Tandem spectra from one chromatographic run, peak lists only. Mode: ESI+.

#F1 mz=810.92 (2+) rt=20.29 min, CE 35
666.13 : 196; 679.84 : 356; 680.58 : 337; 681.41 : 44; 722.72 : 165; 723.61 : 45; 727.68 : 70; 736.65 : 999; 737.55 : 228; 788.10 : 160; 789.24 : 65; 793.59 : 79; 994.63 : 48; 1065.54 : 71; 1066.54 : 55; 1164.61 : 268; 1165.65 : 104; 1221.59 : 73; 1222.70 : 48

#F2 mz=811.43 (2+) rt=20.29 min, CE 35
666.18 : 151; 680.09 : 639; 681.09 : 177; 722.64 : 128; 723.49 : 43; 727.71 : 53; 736.66 : 999; 737.58 : 221; 788.14 : 178; 793.11 : 47; 994.52 : 41; 1065.58 : 83; 1066.57 : 45; 1164.63 : 183; 1165.53 : 100; 1166.58 : 60; 1221.69 : 73; 1222.63 : 62

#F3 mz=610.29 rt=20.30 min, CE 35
195.17 : 141; 236.11 : 67; 365.14 : 131; 366.25 : 59; 368.30 : 76; 397.22 : 999; 398.26 : 277; 436.21 : 132; 448.26 : 948; 449.29 : 211; 577.35 : 253; 578.38 : 67; 592.32 : 46

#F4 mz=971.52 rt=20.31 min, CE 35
952.53 : 999; 953.55 : 498; 954.56 : 152

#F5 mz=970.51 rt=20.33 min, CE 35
952.46 : 999; 953.54 : 437

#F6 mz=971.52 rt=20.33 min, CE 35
952.51 : 999; 953.50 : 535; 954.57 : 145

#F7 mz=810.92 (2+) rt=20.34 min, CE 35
666.14 : 183; 680.14 : 660; 681.09 : 115; 722.71 : 191; 727.67 : 61; 728.65 : 47; 736.67 : 999; 737.60 : 200; 788.19 : 199; 793.67 : 54; 994.52 : 49; 1065.56 : 128; 1164.56 : 195; 1165.61 : 111; 1166.67 : 50; 1221.64 : 83; 1222.61 : 63

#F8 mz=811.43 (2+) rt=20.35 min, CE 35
308.32 : 45; 666.14 : 160; 679.83 : 376; 680.56 : 288; 681.62 : 49; 722.41 : 82; 723.17 : 89; 727.75 : 52; 736.68 : 999; 737.56 : 217; 788.19 : 201; 793.20 : 60; 794.10 : 44; 994.62 : 44; 1065.55 : 93; 1066.63 : 44; 1164.64 : 193; 1165.58 : 127; 1221.67 : 73; 1222.63 : 50

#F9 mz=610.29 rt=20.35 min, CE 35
195.20 : 158; 236.22 : 79; 365.28 : 132; 366.27 : 41; 368.20 : 132; 396.51 : 53; 397.33 : 938; 398.38 : 271; 436.30 : 132; 448.23 : 999; 449.26 : 222; 577.35 : 228; 578.34 : 63

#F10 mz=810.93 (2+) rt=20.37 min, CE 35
666.11 : 185; 667.07 : 42; 680.10 : 584; 681.11 : 112; 722.69 : 191; 727.64 : 55; 736.64 : 999; 737.49 : 163; 738.15 : 53; 788.16 : 127; 789.07 : 49; 792.93 : 53; 793.63 : 60; 994.48 : 58; 1065.48 : 84; 1066.69 : 48; 1164.58 : 209; 1165.61 : 130; 1221.63 : 107; 1222.68 : 65

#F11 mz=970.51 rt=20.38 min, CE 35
952.46 : 999; 953.52 : 514

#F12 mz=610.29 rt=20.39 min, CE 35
195.13 : 167; 236.20 : 91; 365.21 : 116; 366.28 : 45; 368.33 : 83; 397.23 : 999; 398.24 : 263; 436.28 : 135; 448.24 : 970; 449.25 : 215; 577.32 : 241; 578.30 : 87

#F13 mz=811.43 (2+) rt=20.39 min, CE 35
308.27 : 62; 666.12 : 173; 666.86 : 69; 680.10 : 984; 681.00 : 100; 722.38 : 185; 723.13 : 249; 727.75 : 71; 736.40 : 999; 737.17 : 935; 738.10 : 65; 788.13 : 302; 792.97 : 84; 794.00 : 129; 994.45 : 80; 1065.49 : 137; 1066.59 : 74; 1164.60 : 338; 1165.59 : 200; 1166.69 : 67; 1221.68 : 161; 1222.66 : 59

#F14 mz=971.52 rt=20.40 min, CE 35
952.45 : 999; 953.54 : 527; 954.52 : 154

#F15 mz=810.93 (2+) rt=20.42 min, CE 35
666.11 : 127; 679.84 : 250; 680.57 : 299; 722.72 : 150; 736.68 : 999; 737.56 : 185; 788.16 : 162; 793.68 : 52; 1065.56 : 81; 1066.64 : 48; 1164.59 : 178; 1165.56 : 101; 1221.61 : 75; 1222.70 : 50

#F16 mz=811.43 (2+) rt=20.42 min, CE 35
308.34 : 67; 665.90 : 156; 666.62 : 182; 680.11 : 883; 681.07 : 274; 722.38 : 149; 723.04 : 99; 727.96 : 123; 736.42 : 906; 737.09 : 999; 737.98 : 63; 787.81 : 165; 788.52 : 101; 793.16 : 132; 794.11 : 62; 1065.59 : 114; 1066.54 : 59; 1164.55 : 259; 1165.65 : 171; 1166.59 : 98; 1221.65 : 147; 1222.71 : 142

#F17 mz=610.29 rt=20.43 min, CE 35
195.19 : 154; 236.31 : 90; 365.27 : 100; 366.39 : 46; 368.43 : 101; 397.26 : 999; 398.31 : 236; 436.23 : 111; 448.31 : 908; 449.32 : 209; 577.34 : 236; 578.32 : 80

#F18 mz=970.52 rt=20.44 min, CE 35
952.53 : 999; 953.60 : 392

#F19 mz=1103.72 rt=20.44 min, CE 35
339.27 : 61; 485.36 : 116; 486.28 : 184; 504.24 : 57; 536.33 : 62; 607.33 : 68; 632.30 : 51; 647.38 : 240; 648.40 : 84; 665.37 : 999; 666.34 : 410; 667.36 : 68; 859.45 : 77; 875.40 : 42; 891.37 : 45; 892.45 : 105; 893.37 : 50; 1043.52 : 301; 1044.44 : 220; 1083.63 : 147; 1084.72 : 153; 1085.65 : 93

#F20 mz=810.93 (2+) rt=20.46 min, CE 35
665.79 : 104; 666.61 : 94; 671.29 : 41; 680.07 : 571; 681.03 : 134; 722.70 : 138; 728.07 : 53; 736.61 : 999; 737.59 : 136; 787.96 : 103; 788.63 : 84; 792.88 : 76; 793.70 : 50; 994.49 : 62; 1065.57 : 88; 1164.54 : 238; 1165.58 : 120; 1221.60 : 86; 1222.64 : 66

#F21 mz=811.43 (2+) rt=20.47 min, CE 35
666.18 : 137; 679.88 : 350; 680.60 : 345; 722.71 : 163; 727.76 : 82; 736.65 : 999; 737.64 : 199; 787.88 : 40; 788.70 : 145; 793.24 : 82; 794.15 : 43; 1065.47 : 64; 1066.61 : 41; 1164.62 : 180; 1165.66 : 115; 1221.66 : 83; 1222.71 : 75

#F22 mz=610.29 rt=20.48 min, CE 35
195.19 : 189; 236.28 : 67; 365.30 : 119; 366.41 : 49; 368.28 : 115; 396.28 : 54; 397.30 : 946; 398.29 : 242; 434.25 : 45; 436.16 : 122; 448.29 : 999; 449.28 : 238; 450.34 : 49; 577.31 : 268; 578.31 : 89

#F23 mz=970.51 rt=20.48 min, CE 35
952.53 : 999; 953.61 : 349

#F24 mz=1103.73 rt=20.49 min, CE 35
339.37 : 61; 485.30 : 160; 486.36 : 112; 504.24 : 49; 536.33 : 41; 607.52 : 98; 647.39 : 173; 648.43 : 103; 665.38 : 999; 666.33 : 393; 667.32 : 89; 745.55 : 50; 834.47 : 61; 859.58 : 45; 892.50 : 206; 1043.38 : 446; 1044.53 : 247; 1045.61 : 73; 1073.71 : 45; 1083.63 : 173; 1084.59 : 204

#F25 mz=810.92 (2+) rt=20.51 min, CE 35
666.12 : 149; 680.09 : 546; 681.01 : 120; 722.44 : 91; 723.14 : 90; 727.72 : 61; 736.67 : 999; 737.56 : 203; 788.13 : 186; 793.27 : 69; 994.50 : 54; 1065.50 : 73; 1066.65 : 50; 1164.68 : 156; 1165.64 : 113; 1221.65 : 80; 1222.66 : 50

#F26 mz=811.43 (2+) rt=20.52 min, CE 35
456.36 : 46; 666.07 : 190; 666.84 : 74; 680.16 : 960; 681.01 : 202; 722.64 : 230; 723.32 : 62; 727.71 : 81; 736.41 : 999; 737.15 : 877; 738.19 : 130; 788.15 : 294; 793.03 : 126; 793.98 : 76; 994.61 : 75; 1065.55 : 111; 1066.54 : 61; 1164.57 : 308; 1165.61 : 178; 1166.56 : 75; 1221.58 : 142; 1222.53 : 76

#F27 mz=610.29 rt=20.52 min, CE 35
195.09 : 167; 236.22 : 95; 365.31 : 148; 366.39 : 59; 368.19 : 157; 397.24 : 999; 398.30 : 254; 436.19 : 130; 448.30 : 944; 449.32 : 271; 450.42 : 45; 577.37 : 254; 578.35 : 64

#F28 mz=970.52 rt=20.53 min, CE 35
888.42 : 54; 930.18 : 70; 952.47 : 999; 953.49 : 463

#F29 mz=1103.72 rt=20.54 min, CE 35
339.25 : 71; 485.34 : 173; 486.32 : 125; 487.35 : 43; 536.39 : 53; 607.37 : 93; 632.32 : 44; 647.34 : 320; 648.42 : 115; 665.37 : 999; 666.34 : 411; 667.40 : 104; 834.42 : 42; 891.67 : 81; 892.45 : 135; 893.51 : 47; 970.47 : 49; 1043.48 : 344; 1044.45 : 199; 1083.66 : 203; 1084.59 : 150

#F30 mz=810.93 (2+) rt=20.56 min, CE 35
308.27 : 42; 666.13 : 157; 679.85 : 291; 680.59 : 434; 722.72 : 146; 727.82 : 58; 735.85 : 41; 736.68 : 999; 737.48 : 187; 738.09 : 44; 788.14 : 183; 789.02 : 46; 793.24 : 64; 1065.48 : 84; 1066.51 : 40; 1164.56 : 209; 1165.60 : 95; 1166.66 : 43; 1221.63 : 77; 1222.73 : 51

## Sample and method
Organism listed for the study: Solanum melongena
Acquired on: LTQ-FT (Thermo Fisher Scientific)
Sample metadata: cultivar: Senryounigou; organism: Solanum melongena; tissue: flesh of fruit
Dataset: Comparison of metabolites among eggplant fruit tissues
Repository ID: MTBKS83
